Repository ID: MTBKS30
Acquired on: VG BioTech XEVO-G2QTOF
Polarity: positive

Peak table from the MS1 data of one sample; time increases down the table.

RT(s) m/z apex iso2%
204 408.009 2.2e2 -
205 129.054 3.5e2 -
205 147.065 3.4e2 -
205 747.156 2.6e2 -
205 111.044 2.4e2 -
205 377.081 1.9e2 -
205 1114.170 1.6e2 -
205 730.172 1.5e2 -
205 470.648 1.5e2 -
205 369.080 1.4e2 -
205 129.059 1.1e2 -
206 235.096 2.5e2 -
206 732.190 2.3e2 -
206 515.116 1.8e2 -
207 721.197 2.0e2 -
207 478.653 1.1e2 -
208 209.154 3.5e2 -
208 140.107 3.1e2 -
208 128.948 2.8e2 -
208 325.078 1.7e2 -
208 217.089 1.2e2 -
208 611.165 3.9e2 -
208 421.152 3.2e2 -
208 167.106 1.5e2 -
208 95.085 1.5e2 -
209 408.639 2.1e2 -
209 215.073 1.5e2 -
210 459.210 2.9e2 -
212 571.182 1.1e2 -
213 451.118 4.0e2 -
213 165.051 3.4e2 -
213 265.144 1.4e2 -
213 169.084 1.2e2 -
213 359.171 3.7e2 -
213 171.992 2.0e2 -
213 154.989 1.9e2 -
214 175.146 2.0e2 -
214 153.130 1.2e2 -
214 202.087 2.0e2 -
214 219.104 1.5e2 -
214 113.962 1.2e2 -
215 182.983 2.4e2 -
215 177.050 1.6e2 -
215 327.121 1.4e2 -
215 625.164 1.3e2 -
215 480.162 1.3e2 -
215 871.242 1.2e2 -
215 202.081 1.1e2 -
215 183.101 1.8e2 -
215 355.118 1.8e2 -
216 141.957 1.3e2 -
216 147.930 1.3e2 -
216 188.957 1.2e2 -
216 503.194 3.4e2 -
216 319.111 2.3e2 -
216 169.979 2.1e2 -
216 401.156 1.5e2 -
216 803.209 1.4e2 -
216 137.057 2.4e2 -
216 375.147 2.2e2 -
216 225.147 1.8e2 -
216 665.212 1.4e2 -
216 141.092 1.1e2 -
217 110.019 3.3e2 -
217 665.259 3.0e2 -
217 130.963 2.1e2 -
217 164.039 2.0e2 -
217 409.128 1.9e2 -
217 323.128 1.7e2 -
217 373.128 1.4e2 -
217 225.154 1.4e2 -
217 504.193 1.2e2 -
218 666.243 2.3e2 -
218 169.974 1.4e2 -
218 612.173 1.1e2 -
219 167.104 1.7e2 -
219 155.107 1.5e2 -
219 144.085 1.3e2 -
219 852.274 1.3e2 -
219 477.606 1.3e2 -
220 493.584 3.7e2 -
221 443.297 3.2e2 -
221 407.081 2.6e2 -
221 622.262 1.7e2 -
221 183.137 1.5e2 -
221 834.273 1.4e2 -
221 407.066 2.8e2 -
221 666.214 2.1e2 -
221 195.066 1.7e2 -
221 535.621 1.4e2 -
222 465.102 3.8e2 -
222 936.252 2.8e2 -
222 914.248 2.7e2 -
222 534.611 2.6e2 -
222 128.951 1.6e2 -
222 210.145 1.2e2 -
222 455.129 1.8e2 -
222 951.709 1.2e2 -
223 816.264 3.4e2 -
223 914.231 2.4e2 -
223 436.608 1.6e2 -
223 943.232 1.3e2 -
224 518.628 2.4e2 -
224 422.105 1.6e2 -
224 535.105 1.4e2 -
224 549.162 1.3e2 -
224 914.213 1.2e2 -
224 936.237 2.4e2 -
225 526.617 3.6e2 -
225 128.954 1.8e2 -
225 391.075 1.8e2 -
225 527.133 1.7e2 -
225 624.282 1.6e2 -
225 535.598 1.1e2 -
225 443.216 2.2e2 -
225 706.239 2.1e2 -
225 169.974 1.7e2 -
226 440.247 2.1e2 -
226 630.204 1.7e2 -
228 164.042 2.7e2 -
228 153.128 1.7e2 -
230 645.183 1.3e2 -
231 622.270 3.5e2 -
231 365.134 2.6e2 -
231 158.003 1.2e2 -
231 283.057 2.6e2 -
231 284.125 2.0e2 -
231 365.129 1.6e2 -
232 325.069 3.6e2 -
232 607.157 3.2e2 -
232 609.164 2.7e2 -
232 186.958 2.1e2 -
232 171.992 2.0e2 -
232 188.958 1.2e2 -
232 356.110 1.2e2 -
232 987.296 1.1e2 -
233 130.965 3.6e2 -
233 572.269 3.6e2 -
233 651.240 2.9e2 -
233 632.209 1.8e2 -
233 533.224 1.4e2 -
233 154.990 1.3e2 -
233 443.226 1.2e2 -
233 625.156 1.5e2 -
233 645.208 1.3e2 -
234 225.149 1.9e2 -
234 128.948 1.5e2 -
234 169.978 2.3e2 -
234 443.213 2.2e2 -
234 414.182 1.9e2 -
234 533.138 1.2e2 -
235 624.287 3.0e2 -
235 181.121 2.0e2 -
235 581.203 1.9e2 -
235 581.170 1.8e2 -
235 113.096 1.1e2 -
237 314.140 3.0e2 -
237 624.274 1.8e2 -
237 199.130 1.4e2 -
237 588.264 1.3e2 -
237 141.092 1.1e2 -
237 342.216 2.9e2 -
237 128.952 2.1e2 -
237 191.144 3.6e2 -
237 391.149 2.3e2 -
237 449.118 1.8e2 -
238 342.207 2.4e2 -
238 355.115 1.9e2 -
238 628.188 1.9e2 -
238 107.072 1.4e2 -
238 211.134 1.4e2 -
238 158.002 1.2e2 -
238 613.200 2.8e2 -
238 224.166 2.3e2 -
238 387.208 2.1e2 -
238 89.505 2.0e2 -
238 933.259 1.5e2 -
238 468.240 1.3e2 -
238 484.194 1.2e2 -
238 533.258 1.2e2 -
238 650.215 2.0e2 -
238 387.201 1.6e2 -
238 149.095 1.5e2 -
238 271.151 1.4e2 -
238 169.085 1.1e2 -
238 711.287 1.1e2 -
239 112.018 2.6e2 -
239 932.227 2.2e2 -
239 111.019 4.1e2 -
239 169.976 2.9e2 -
239 612.168 2.2e2 -
239 149.932 1.8e2 -
239 835.265 1.6e2 -
239 503.198 3.8e2 -
239 627.162 2.5e2 -
239 341.139 1.8e2 -
239 468.244 1.3e2 -
239 419.157 1.2e2 -
239 155.107 1.1e2 -
239 289.175 1.5e2 -
